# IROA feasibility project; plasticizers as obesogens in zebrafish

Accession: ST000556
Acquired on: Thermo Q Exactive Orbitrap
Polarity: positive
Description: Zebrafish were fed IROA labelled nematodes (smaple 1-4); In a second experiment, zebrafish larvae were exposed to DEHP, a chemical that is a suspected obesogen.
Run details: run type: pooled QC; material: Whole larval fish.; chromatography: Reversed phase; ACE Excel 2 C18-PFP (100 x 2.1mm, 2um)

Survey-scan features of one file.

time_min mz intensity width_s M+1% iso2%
10.92 171.138 4.7e4 4 - -
10.92 263.162 3.5e4 9 - -
10.93 102.006 9.0e4 7 - -
10.93 163.075 6.0e4 3 - -
10.93 261.109 1.6e5 3 18 -
10.94 82.022 1.9e5 5 - -
10.94 73.532 5.7e4 6 - -
10.94 90.550 5.5e4 2 - -
10.94 239.127 4.4e4 3 - -
10.96 163.111 7.4e4 2 - -
10.96 186.019 5.9e4 88 - -
10.96 353.228 3.1e5 2 21 -
10.96 313.236 2.7e5 2 20 -
10.96 226.127 1.7e5 2 27 -
10.96 348.275 5.8e4 2 20 -
10.96 167.143 3.4e4 3 - -
10.97 89.507 1.4e5 2 - -
10.97 185.153 8.2e4 3 14 -
10.97 207.136 5.6e4 3 - -
10.97 139.111 6.5e4 4 - -
10.98 83.517 5.9e4 2 - -
10.98 144.991 3.8e4 50 - -
10.99 371.239 7.1e4 4 21 -
10.99 125.096 3.4e4 7 - -
10.99 143.106 5.5e4 6 - -
10.99 366.283 9.8e4 5 23 -
10.99 166.112 5.4e4 6 24 -
11.00 349.257 5.5e4 4 - -
11.00 213.148 5.0e4 3 - -
11.00 176.083 3.2e4 3 - -
11.01 231.158 7.2e4 2 15 -
11.01 111.522 6.5e4 118 - -
11.01 70.514 3.2e4 8 - -
11.01 73.532 7.2e4 5 - -
11.02 387.274 6.0e4 5 32 -
11.03 102.509 3.3e4 16 - -
11.03 193.973 5.3e4 76 - -
11.04 102.061 8.9e4 10 - -
11.04 83.517 6.7e4 4 - -
11.04 90.549 6.3e4 10 - -
11.04 200.073 3.3e4 3 - -
11.05 90.506 6.0e4 7 - -
11.05 239.127 1.1e5 3 16 -
11.05 73.532 6.2e4 3 - -
11.06 163.075 6.5e4 3 12 -
11.06 83.517 6.0e4 5 - -
11.06 341.157 3.4e4 3 - -
11.07 102.006 8.5e4 4 - -
11.07 163.038 3.6e4 3 - -
11.08 353.228 3.3e5 2 21 -
11.08 226.127 1.6e5 2 28 -
11.08 197.625 3.3e4 2 - -
11.09 205.614 3.3e5 2 26 -
11.09 313.236 3.2e5 2 22 -
11.09 295.227 2.5e5 2 23 -
11.09 327.141 1.3e5 3 14 -
11.09 185.114 8.7e4 73 10 -
11.09 284.961 6.8e4 2 - -
11.09 348.274 6.8e4 2 20 -
11.09 286.958 6.8e4 2 - -
11.09 387.274 6.7e4 4 27 -
11.10 405.285 1.9e5 4 28 4
11.10 88.076 1.7e5 259 - -
11.10 222.119 7.6e4 4 - -
11.10 90.550 5.1e4 3 - -
11.10 192.138 1.2e5 2 16 -
11.11 221.132 5.7e4 3 - -
11.11 195.174 3.0e5 3 13 -
11.11 235.166 2.8e5 3 16 -
11.11 177.164 1.6e5 3 16 -
11.11 213.185 4.2e4 3 - -
11.12 89.507 1.3e5 5 - -
11.12 199.169 8.2e4 2 - -
11.12 181.159 3.7e4 2 - -
11.13 181.086 7.2e4 4 - -
11.13 616.460 6.6e4 5 - -
11.14 90.505 5.8e4 12 - -
11.15 163.111 2.6e5 3 10 -
11.15 102.007 9.0e4 8 - -
11.16 89.507 1.3e5 5 - -
11.16 123.049 1.1e5 183 - -
11.16 181.041 2.6e5 3 22 -
11.16 102.062 7.9e4 5 - -
11.16 263.055 5.6e4 3 27 -
11.16 90.550 5.3e4 7 - -
11.17 160.527 1.0e5 3 29 -
11.17 224.063 9.6e4 3 - -
11.17 169.533 9.5e4 3 24 -
11.17 225.059 5.4e4 2 - -
11.17 325.026 3.8e4 3 - -
11.17 91.505 3.2e4 53 - -
11.18 83.517 7.4e4 4 - -
11.18 211.169 3.2e4 19 - -
11.18 171.138 7.9e4 4 13 -
11.18 149.521 6.8e4 3 - -
11.18 138.013 3.3e4 2 - -
11.19 178.035 1.5e5 2 6 -
11.19 312.140 1.1e5 2 12 -
11.19 116.034 5.7e4 3 - -
11.19 157.122 5.6e4 8 - -
11.19 160.024 4.0e4 2 - -
11.19 88.039 3.8e4 3 - -
11.19 132.029 5.1e4 2 - -
11.19 341.157 4.1e4 3 - -
11.21 88.023 1.4e5 6 - -
11.22 185.627 4.9e4 204 - -
11.23 183.137 3.5e4 10 14 -
11.23 155.106 1.3e5 3 - -
11.23 216.231 4.3e4 2 - -
11.25 73.532 5.4e4 2 - -
11.26 82.022 1.5e5 6 - -
11.27 99.014 4.2e4 3 - -
11.28 215.163 3.3e5 3 11 -
11.28 197.153 1.5e5 3 15 -
11.28 168.085 6.9e4 3 22 -
11.28 88.023 1.5e5 4 - -
11.28 211.132 3.6e4 3 - -
11.28 155.143 3.3e4 6 - -
11.29 89.507 1.3e5 5 - -
11.29 83.517 5.1e4 1 - -
11.29 195.174 4.3e4 3 - -
11.30 178.035 1.2e5 2 - -
11.30 312.140 8.6e4 2 16 -
11.30 149.521 5.5e4 2 - -
11.30 244.226 4.8e4 2 - -
11.30 116.034 4.3e4 2 - -
11.30 132.029 4.0e4 2 - -
11.30 88.039 3.3e4 3 - -
11.31 99.014 4.1e4 13 - -
11.31 201.112 5.3e4 4 - -
11.32 83.517 5.7e4 5 - -
11.32 82.019 3.4e4 5 - -
11.34 89.507 1.2e5 2 - -
11.34 73.532 6.3e4 6 - -
11.34 268.187 5.7e4 14 - -
11.34 251.181 1.4e5 14 - -
11.35 88.023 1.4e5 3 - -
11.35 90.502 5.7e4 14 - -
11.36 169.122 6.8e4 4 13 -
11.37 79.018 2.9e5 8 - -
11.38 266.151 1.0e5 15 - -
11.38 89.507 1.2e5 2 - -
11.40 88.023 1.3e5 6 - -
11.41 205.179 9.8e4 2 14 10
11.41 331.248 6.7e4 3 19 -
11.41 215.163 4.3e4 2 - -
11.41 82.022 1.5e5 7 - -
11.41 90.507 5.8e4 6 - -
11.41 163.093 4.7e4 2 - -
11.41 132.531 3.5e4 1 - -
11.41 225.195 1.5e5 3 15 -
11.41 181.122 6.1e4 3 12 -
11.41 73.532 5.2e4 6 - -
11.42 102.007 8.7e4 2 - -
11.43 83.517 5.6e4 4 - -
11.45 317.196 6.9e4 2 18 -
11.45 299.185 3.2e4 3 - -
11.46 102.006 8.1e4 5 - -
11.47 73.532 5.5e4 1 - -
11.47 674.507 3.9e4 5 - -
11.49 88.023 1.1e5 2 - -
11.49 424.327 1.8e5 5 22 5
11.49 429.282 6.4e4 5 - -
11.49 102.062 5.7e4 1 - -
11.49 407.299 5.3e4 5 - -
11.49 83.517 5.1e4 10 - -
11.49 109.022 7.3e4 77 - -
11.52 245.174 1.0e5 2 11 -
11.52 227.163 4.1e4 3 - -
11.53 73.532 5.5e4 12 - -
11.53 255.156 4.4e4 2 - -
11.54 195.137 6.4e4 3 15 -
11.54 213.148 3.7e4 3 - -
11.54 151.075 1.6e5 4 12 -
11.55 90.507 5.8e4 15 - -
11.55 230.247 4.3e4 3 15 -
11.55 172.169 3.9e4 3 - -
11.57 169.159 7.7e4 10 17 -
11.57 102.062 6.4e4 3 - -
11.57 89.507 1.1e5 10 - -
11.58 376.201 3.0e5 3 23 4
11.59 229.143 1.0e5 3 - -
11.59 289.175 5.3e4 3 - -
11.59 82.022 1.3e5 2 - -
11.59 293.109 4.2e4 2 24 -
11.63 102.007 7.2e4 29 - -
11.63 137.132 1.4e5 3 11 -
11.63 82.022 1.2e5 6 - -
11.63 81.070 3.2e4 3 - -
11.64 97.076 7.3e4 329 - -
11.66 102.005 6.6e4 11 - -
11.66 348.274 3.8e4 4 20 -
11.66 206.116 7.6e4 4 - -
11.66 255.158 5.1e4 2 16 -
11.66 90.550 4.0e4 5 - -
11.67 79.018 2.7e5 19 - -
11.67 353.228 3.3e5 4 20 3
11.67 313.236 2.9e5 4 21 3
11.67 205.614 2.5e5 4 - -
11.69 225.147 1.6e5 3 14 -
